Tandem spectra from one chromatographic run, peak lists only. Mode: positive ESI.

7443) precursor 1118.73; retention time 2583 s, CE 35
459.09|44
615.15|11
617.26|53
776.63|76
900.37|20
949.15|19
964.51|88
1008.96|59
1075.62|11
1091.19|50
1091.89|100
1099.30|28
1100.48|41

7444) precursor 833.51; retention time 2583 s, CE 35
317.21|18
454.98|13
523.31|15
573.59|100
583.29|13
605.45|18
670.37|14
677.25|17
720.61|24
732.39|17
746.83|17
747.46|61
751.29|23
787.43|16
793.02|16
797.40|28
810.14|21
815.38|64

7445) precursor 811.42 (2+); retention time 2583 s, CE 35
666.11|12
666.94|4
680.09|51
680.99|8
722.76|11
728.02|5
736.61|100
737.43|20
788.10|20
793.25|7
801.79|5
1065.55|7
1066.58|5
1164.54|13
1165.55|9
1166.49|4
1221.63|6
1222.59|5

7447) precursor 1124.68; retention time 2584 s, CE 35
863.58|2
994.56|5
995.59|7
1037.67|3
1038.68|3
1065.64|73
1066.62|100
1095.65|3
1096.65|4
1105.65|16
1106.63|26

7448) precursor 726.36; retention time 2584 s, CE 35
273.18|9
315.42|11
546.43|7
578.45|7
585.26|10
607.72|7
608.46|31
609.50|31
612.58|21
613.39|100
614.39|6
627.41|64
628.54|19
632.42|10
683.30|9
692.27|7
707.16|29
708.21|8

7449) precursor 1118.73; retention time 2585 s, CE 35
545.88|56
636.77|16
736.57|95
806.25|25
877.38|50
911.73|31
912.88|24
919.75|35
930.57|62
937.36|55
1005.64|100
1008.66|79
1074.68|51
1100.46|91

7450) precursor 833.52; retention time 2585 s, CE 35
317.28|37
340.38|15
523.37|20
551.33|11
573.34|59
628.23|19
667.50|19
670.65|12
694.94|16
717.05|23
720.02|12
734.79|13
735.64|16
747.40|100
758.80|14
809.64|26
810.38|29
815.31|66

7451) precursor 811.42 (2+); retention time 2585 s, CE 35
666.02|16
667.00|6
680.11|67
680.99|17
722.70|18
736.35|73
737.02|100
737.96|8
788.09|24
789.02|9
793.51|10
994.53|6
1065.45|8
1066.47|8
1164.54|23
1165.55|17
1221.60|8
1222.57|8

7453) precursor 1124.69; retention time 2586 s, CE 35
863.51|2
994.61|8
995.65|7
1037.65|4
1038.68|3
1065.69|100
1066.64|82
1095.65|3
1096.68|3
1105.67|22
1106.67|22

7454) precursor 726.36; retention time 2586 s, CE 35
243.74|13
371.47|18
417.10|12
444.74|13
455.76|20
515.70|10
569.73|10
596.69|12
609.45|24
611.53|11
613.49|76
614.47|24
627.27|100
628.49|22
631.72|12
652.48|10
707.16|11
708.31|18

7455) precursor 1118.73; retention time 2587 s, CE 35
524.32|18
794.37|100
877.61|70
895.70|15
896.91|43
920.27|15
946.97|60
948.27|39
949.90|44
987.62|46
1012.65|34
1056.20|21
1075.88|39

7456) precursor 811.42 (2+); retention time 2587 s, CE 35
666.16|16
680.15|46
680.96|13
722.39|4
723.13|8
727.72|4
736.67|100
737.47|25
787.82|6
788.59|16
793.26|8
793.98|5
1065.56|6
1066.56|6
1164.51|13
1165.59|14
1221.57|5
1222.58|4

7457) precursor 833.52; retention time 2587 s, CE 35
317.41|19
504.54|12
523.26|19
551.26|11
573.42|41
591.53|16
640.33|11
670.60|16
719.63|9
721.38|24
747.34|100
759.45|20
810.01|24
810.90|11
814.08|10
814.95|26
815.70|46
824.46|8

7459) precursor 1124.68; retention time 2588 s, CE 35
863.47|2
864.61|2
898.57|2
994.51|6
995.58|6
1037.66|3
1038.64|4
1065.69|100
1066.63|90
1095.70|3
1096.65|3
1105.67|24
1106.76|24

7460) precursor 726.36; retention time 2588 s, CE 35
238.50|8
297.31|8
427.17|10
429.15|10
483.38|9
512.29|8
594.81|13
595.75|12
609.38|65
612.54|26
613.49|100
614.47|12
627.49|63
628.28|35
645.83|12
670.22|13
707.29|36
708.43|18

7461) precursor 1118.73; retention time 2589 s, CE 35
657.56|14
668.66|23
689.42|72
730.35|53
960.84|39
977.90|16
997.62|21
1007.36|82
1008.63|57
1047.64|100
1061.30|83
1090.68|25
1091.78|54

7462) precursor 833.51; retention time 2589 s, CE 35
317.33|27
355.15|17
521.31|15
523.40|14
551.31|24
573.35|100
670.00|13
705.21|25
713.29|28
735.45|25
747.44|93
751.47|16
772.69|18
794.24|14
808.82|15
809.76|36
814.61|14
815.51|94

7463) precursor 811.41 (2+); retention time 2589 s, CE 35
666.27|8
680.14|44
680.83|12
681.46|4
722.70|11
728.09|5
736.71|100
737.53|16
788.59|16
793.27|6
794.04|4
801.91|6
1066.61|5
1164.61|12
1165.58|15
1166.56|5
1221.53|6
1222.55|5

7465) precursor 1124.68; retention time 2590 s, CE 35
863.50|3
864.63|2
994.60|6
995.68|6
1037.70|3
1038.66|4
1065.66|96
1066.63|100
1095.65|4
1096.74|3
1105.67|21
1106.67|25

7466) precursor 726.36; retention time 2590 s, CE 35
315.39|6
371.24|22
461.29|9
486.05|9
564.14|7
608.79|16
609.49|28
613.36|100
614.47|14
627.33|20
628.48|18
630.46|6
631.50|6
650.41|7
665.31|8
694.13|5
707.53|21
708.43|7

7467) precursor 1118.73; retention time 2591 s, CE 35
668.26|25
676.09|24
678.51|23
760.73|100
763.44|21
781.26|13
878.54|49
962.84|38
1008.80|50
1021.41|55
1091.98|84

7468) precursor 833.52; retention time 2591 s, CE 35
523.25|11
551.46|11
555.16|12
559.26|8
573.47|38
591.27|7
645.24|6
670.38|8
705.62|7
717.59|7
720.55|7
735.59|19
747.45|100
759.02|6
808.56|6
809.69|23
815.29|42
821.25|7

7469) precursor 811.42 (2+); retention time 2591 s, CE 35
666.15|13
679.84|24
680.48|39
722.32|6
723.04|11
736.62|100
737.49|24
788.23|17
789.09|5
793.13|5
794.00|6
801.72|6
1065.47|8
1066.48|4
1164.52|14
1165.49|13
1221.66|6
1222.57|5

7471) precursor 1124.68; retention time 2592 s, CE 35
863.53|2
994.55|7
995.55|7
1037.65|4
1038.65|4
1065.65|96
1066.66|100
1095.66|3
1096.69|5
1105.65|25
1106.71|28

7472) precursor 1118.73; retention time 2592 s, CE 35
491.57|13
495.23|16
542.28|6
558.18|10
606.43|19
736.56|40
765.18|19
916.56|37
1031.95|26
1089.72|14
1091.69|100

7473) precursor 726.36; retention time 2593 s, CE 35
317.73|15
330.37|8
341.15|11
373.73|13
494.65|12
516.24|9
569.22|8
595.43|9
608.19|14
609.41|28
613.35|100
614.23|17
627.54|87
628.56|24
631.64|9
702.41|12
707.43|30
708.29|12

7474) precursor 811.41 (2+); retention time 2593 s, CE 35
666.11|14
680.10|50
681.00|10
722.76|13
728.19|5
736.67|100
737.62|17
787.79|8
788.58|15
793.24|6
794.03|5
801.82|8
1065.49|5
1066.46|6
1164.60|14
1165.58|11
1221.54|5
1222.54|7

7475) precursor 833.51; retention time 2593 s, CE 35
317.32|13
335.32|5
523.34|8
536.89|17
573.40|17
606.97|6
671.54|7
691.40|7
742.93|8
745.74|6
746.52|7
747.48|100
786.72|11
808.49|14
809.71|22
810.78|13
814.75|20
815.50|35

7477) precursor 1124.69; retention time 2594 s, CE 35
863.50|4
864.59|2
994.60|9
995.60|7
1037.67|3
1038.69|3
1065.66|97
1066.64|100
1095.64|3
1096.71|4
1105.72|25
1106.64|25

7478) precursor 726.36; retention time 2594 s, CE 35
339.90|6
366.40|8
371.37|5
376.22|5
435.15|6
543.45|7
546.44|5
595.05|18
608.31|23
609.38|35
613.50|100
614.52|17
627.40|45
628.50|12
631.31|9
663.89|6
667.48|6
707.44|39

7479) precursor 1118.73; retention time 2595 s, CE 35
344.14|18
499.04|8
570.80|37
588.56|24
656.56|100
664.37|54
736.80|17
747.24|41
861.52|66
912.23|23
916.99|13
934.72|32
942.48|59
946.77|25
956.45|28
985.88|33
1090.66|50

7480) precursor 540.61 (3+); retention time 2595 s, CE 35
327.40|5
428.27|14
448.00|4
461.34|5
472.67|20
480.76|10
491.36|100
497.68|42
522.48|25
523.27|10
526.19|9
736.38|38

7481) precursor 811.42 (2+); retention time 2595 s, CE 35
308.19|3
666.16|13
680.10|46
680.98|10
722.66|12
727.70|5
736.61|100
737.46|19
787.81|9
788.53|13
793.63|7
801.77|5
1065.38|6
1066.44|4
1164.47|15
1165.54|13
1221.61|7
1222.57|5

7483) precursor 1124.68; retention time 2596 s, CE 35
863.45|2
994.57|7
995.58|5
1037.67|3
1038.63|3
1065.67|100
1066.62|81
1095.61|4
1096.63|3
1105.67|23
1106.64|22

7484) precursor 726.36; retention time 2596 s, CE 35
277.44|7
286.50|6
319.31|6
469.20|7
495.25|6
553.72|10
597.23|6
607.85|9
608.48|6
609.35|19
613.37|100
614.23|11
627.32|34
651.81|7
667.36|7
707.55|24
708.48|9
716.90|7

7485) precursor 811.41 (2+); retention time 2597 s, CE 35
666.06|19
680.09|75
681.00|15
722.72|22
727.66|8
736.34|100
737.04|82
788.11|27
788.99|9
793.24|12
794.00|7
801.76|10
1065.49|13
1066.58|7
1164.56|24
1165.60|17
1221.61|11
1222.62|7

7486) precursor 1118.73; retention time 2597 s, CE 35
610.17|40
681.71|23
971.54|26
988.05|43
1006.56|29
1028.43|6
1054.70|33
1058.96|35
1060.74|46
1075.92|100
1090.66|15
1101.62|41

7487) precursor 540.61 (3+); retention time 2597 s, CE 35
229.24|25
296.69|58
315.02|37
327.09|92
371.73|32
375.05|22
395.01|28
404.90|35
448.73|32
452.37|40
471.94|57
485.06|33
504.46|44
517.56|24
522.37|59
523.35|93
679.94|69
736.76|100

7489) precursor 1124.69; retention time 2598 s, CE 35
994.61|7
995.66|7
1037.68|4
1038.67|4
1065.65|100
1066.68|97
1095.62|3
1096.71|4
1105.69|24
1106.67|25

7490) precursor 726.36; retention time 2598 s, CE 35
229.39|6
322.01|6
413.87|7
443.31|5
514.31|6
608.36|53
609.30|39
613.33|100
614.36|14
621.77|6
627.48|48
628.54|14
638.84|6
655.18|5
667.55|7
703.32|6
707.24|22
708.26|15

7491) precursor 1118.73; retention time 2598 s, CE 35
338.84|74
602.45|34
609.51|32
673.68|39
682.73|26
708.77|46
765.55|40
766.45|96
827.60|44
828.67|46
862.67|15
877.58|42
962.51|79
992.34|67
1008.61|100
1059.74|16
1091.70|83
1100.69|43

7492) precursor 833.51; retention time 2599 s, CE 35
282.57|17
317.31|17
418.26|15
519.48|15
523.19|22
551.43|13
555.30|13
573.50|58
670.65|26
703.26|31
713.05|13
721.96|15
747.44|100
751.07|15
753.45|14
809.85|18
810.62|22
815.40|77

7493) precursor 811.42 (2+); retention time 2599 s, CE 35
666.13|15
680.15|50
681.08|10
722.34|9
723.13|12
728.03|8
736.62|100
737.48|20
788.21|21
789.11|6
793.47|8
801.82|5
1065.52|6
1066.56|7
1164.57|14
1165.61|12
1221.67|4
1222.69|6

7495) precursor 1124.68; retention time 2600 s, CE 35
994.55|8
995.57|8
1037.66|3
1038.69|4
1065.65|100
1066.64|89
1095.59|4
1096.67|3
1105.66|23
1106.67|22

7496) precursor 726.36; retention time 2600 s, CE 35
332.91|14
501.35|18
523.61|10
545.77|13
563.17|15
595.43|17
596.37|26
608.09|22
609.27|39
613.41|100
614.27|19
627.56|69
631.49|10
632.73|26
636.17|10
679.66|13
689.80|15
707.26|67

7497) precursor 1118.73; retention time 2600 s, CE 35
561.79|7
654.51|45
659.56|12
775.43|11
809.84|14
858.28|11
955.75|26
956.54|8
973.60|19
1005.76|100
1006.60|13
1008.72|21
1015.55|10
1023.67|6
1090.47|17
1091.81|22
1100.40|8

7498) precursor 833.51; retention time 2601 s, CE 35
317.24|39
486.62|15
505.76|22
523.35|14
553.59|16
573.47|41
577.23|27
720.78|14
723.52|14
735.45|15
747.32|100
758.89|14
801.70|22
809.32|20
809.92|17
810.58|17
814.46|18
815.42|62

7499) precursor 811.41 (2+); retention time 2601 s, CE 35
666.41|14
680.20|44
680.99|11
723.00|12
727.67|4
736.71|100
737.38|22
738.05|6
788.29|20
793.19|7
793.94|6
1065.47|5
1066.45|5
1164.57|12
1165.60|12
1166.66|6
1221.62|7
1222.58|8

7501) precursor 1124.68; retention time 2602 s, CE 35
994.57|4
995.73|6
1038.68|3
1065.67|40
1066.63|100
1096.67|3
1105.74|12
1106.64|23

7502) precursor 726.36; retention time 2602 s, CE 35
277.25|4
354.27|8
372.18|7
469.50|8
541.82|6
579.46|4
608.43|19
613.32|100
614.60|23
626.14|8
627.59|76
628.59|12
652.45|6
689.51|6
699.13|6
707.50|23
708.25|17
710.63|11

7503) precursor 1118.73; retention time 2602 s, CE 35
501.33|12
524.20|29
615.08|16
665.20|100
681.51|15
748.39|31
765.77|16
799.39|35
832.25|19
876.59|25
994.26|38
1008.30|43
1008.91|25
1019.93|51
1049.78|12
1090.67|53
1091.99|63

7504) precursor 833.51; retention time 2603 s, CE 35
317.18|60
397.16|16
551.26|18
554.77|44
573.41|89
581.25|18
721.31|18
723.52|23
735.52|21
747.40|72
751.54|16
759.07|53
781.53|17
787.35|16
801.67|55
809.88|100
815.33|86
820.30|16

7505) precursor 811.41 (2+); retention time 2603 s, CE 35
666.16|12
680.22|52
681.01|10
722.38|6
723.10|9
736.34|26
737.01|100
788.23|21
788.89|6
793.37|8
801.80|6
1065.52|6
1066.55|7
1164.57|12
1165.60|17
1166.56|4
1221.51|5
1222.59|6

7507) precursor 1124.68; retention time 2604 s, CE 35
863.49|2
994.60|8
995.62|5
1037.63|3
1038.61|4
1065.71|100
1066.62|85
1095.64|3
1096.63|3
1105.71|22
1106.64|20

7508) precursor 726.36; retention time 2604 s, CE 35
451.42|6
513.02|8
554.88|5
564.08|6
584.69|5
597.31|6
608.32|7
609.36|34
613.49|100
627.00|14
627.88|30
646.50|6
680.33|5
687.89|5
689.42|5
691.16|5
707.58|26
708.50|8

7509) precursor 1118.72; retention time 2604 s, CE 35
528.42|43
586.51|41
652.57|52
699.16|60
776.72|32
825.98|49
862.55|40
910.52|70
919.67|35
989.80|43
1061.87|34
1063.10|100
1072.44|18
1075.83|21
1090.61|40
1092.02|54
1100.55|33
1118.62|14

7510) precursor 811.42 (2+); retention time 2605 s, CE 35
665.78|6
666.53|9
680.10|49
680.97|9
722.66|11
736.60|100
737.45|22
787.80|8
788.54|13
793.22|6
794.06|4
801.79|5
1065.57|8
1066.62|5
1164.60|15
1165.58|13
1221.65|6
1222.67|5

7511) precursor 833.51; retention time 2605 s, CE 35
355.20|19
551.55|14
554.32|12
555.24|11
573.35|55
649.44|10
703.16|20
705.38|13
719.12|12
747.32|48
758.80|26
782.33|20
783.70|10
797.22|18
801.53|12
808.63|12
809.68|100
815.55|49

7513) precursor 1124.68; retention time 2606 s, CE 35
863.57|3
898.55|3
994.63|6
995.74|6
1037.70|3
1038.71|3
1065.68|100
1066.65|83
1095.65|3
1096.76|3
1105.65|21
1106.63|24

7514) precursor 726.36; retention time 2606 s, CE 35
220.29|5
307.55|5
399.54|6
485.53|5
501.46|6
519.23|5
558.47|5
564.18|5
608.97|39
613.35|100
614.41|10
627.33|44
628.32|10
651.44|5
681.89|6
685.43|5
691.35|6
707.49|29

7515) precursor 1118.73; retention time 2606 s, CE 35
541.05|95
667.46|29
681.08|15
722.81|47
771.94|100
807.41|91
868.66|24
912.65|81
962.60|19
976.86|67
984.85|14
1046.51|57
1048.10|13
1091.64|19
1101.68|60

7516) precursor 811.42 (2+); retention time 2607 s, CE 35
666.10|11
680.24|53
722.72|12
727.67|4
728.56|3
736.64|100
737.54|15
788.14|21
788.89|4
793.68|8
994.45|4
1065.47|6
1066.50|5
1164.54|14
1165.56|11
1166.53|4
1221.63|5
1222.71|5

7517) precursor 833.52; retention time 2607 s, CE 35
313.46|25
317.32|22
523.40|18
555.15|21
573.35|34
607.52|15
667.33|35
670.23|24
687.09|16
689.35|15
705.63|24
737.59|24
739.43|21
747.44|72
793.38|18
794.67|16
809.68|100
815.46|68

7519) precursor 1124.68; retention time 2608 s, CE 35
863.59|2
864.60|2
994.53|7
995.56|7
1037.68|4
1038.63|4
1062.68|2
1065.66|100
1066.65|95
1095.68|4
1096.73|3
1105.64|21
1106.61|26

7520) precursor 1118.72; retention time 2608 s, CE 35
486.09|92
492.68|71
639.42|86
668.63|70
727.81|78
775.43|58
782.32|100
895.48|57
918.56|21
948.37|81
962.80|68
1007.71|68
1008.85|77
1022.97|98
1089.13|50
1091.49|19
1100.58|65

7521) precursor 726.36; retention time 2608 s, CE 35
333.16|22
465.49|5
539.57|6
575.36|6
595.85|6
608.31|10
609.16|21
611.81|6
613.38|100
614.28|14
627.48|77
628.56|9
631.78|10
632.52|7
635.73|7
695.55|11
707.36|19
708.19|7

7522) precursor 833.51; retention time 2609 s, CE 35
523.18|46
532.41|26
555.28|31
573.48|100
688.92|30
702.16|22
703.34|36
704.99|45
735.40|37
747.55|65
758.46|22
787.55|26
801.40|47
808.64|39
809.31|21
810.16|75
815.01|65
815.87|39

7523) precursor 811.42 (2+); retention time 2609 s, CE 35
666.18|13
680.08|50
681.05|15
722.67|16
736.62|100
737.44|33
788.16|19
789.02|8
793.22|5
794.01|6
801.92|7
1065.53|5
1066.44|6
1164.59|13
1165.61|14
1166.51|6
1221.55|5
1222.59|5

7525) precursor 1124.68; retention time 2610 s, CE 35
994.59|3
995.71|6
1038.64|4
1065.66|39
1066.65|100
1096.78|3
1105.81|11
1106.72|23

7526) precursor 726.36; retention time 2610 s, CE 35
326.45|5
371.45|9
415.26|5
469.27|7
502.20|5
553.41|6
557.59|14
566.25|8
608.52|23
609.45|29
613.39|100
614.62|18
619.38|8
627.41|33
628.55|16
689.49|12
707.49|37
708.47|6

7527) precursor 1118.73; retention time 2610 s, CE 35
649.73|94
726.15|51
772.41|84
781.66|52
782.67|57
889.56|28
930.46|47
946.63|35
1063.75|35
1075.73|47
1090.47|35
1091.53|100

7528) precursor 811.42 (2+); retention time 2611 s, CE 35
666.11|17
679.81|35
680.51|50
722.68|18
727.63|5
736.32|73
737.16|100
788.18|26
789.03|5
793.30|13
794.28|6
801.76|8
1065.49|11
1066.48|6
1164.52|23
1165.54|15
1221.57|9
1222.61|10

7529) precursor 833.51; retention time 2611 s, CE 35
317.27|39
522.37|12
523.32|17
551.42|14
555.81|24
573.38|60
581.47|12
595.09|27
597.33|12
649.24|18
705.69|18
735.65|20
747.49|100
758.92|24
809.50|31
810.28|50
814.36|17
815.35|56

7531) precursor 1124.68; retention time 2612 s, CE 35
863.40|2
994.57|7
995.58|6
1037.63|3
1038.70|4
1065.69|85
1066.63|100
1095.61|2
1096.63|4
1105.71|19
1106.66|25

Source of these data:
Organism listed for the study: Brassica oleracea var. capitata
Instrument: LTQ-FT (Thermo Fisher Scientific)
This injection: tissue: leaf; organism: Brassica oleracea var. capitata; treatment: 0t compost; cultivar: YR Seisyun
Data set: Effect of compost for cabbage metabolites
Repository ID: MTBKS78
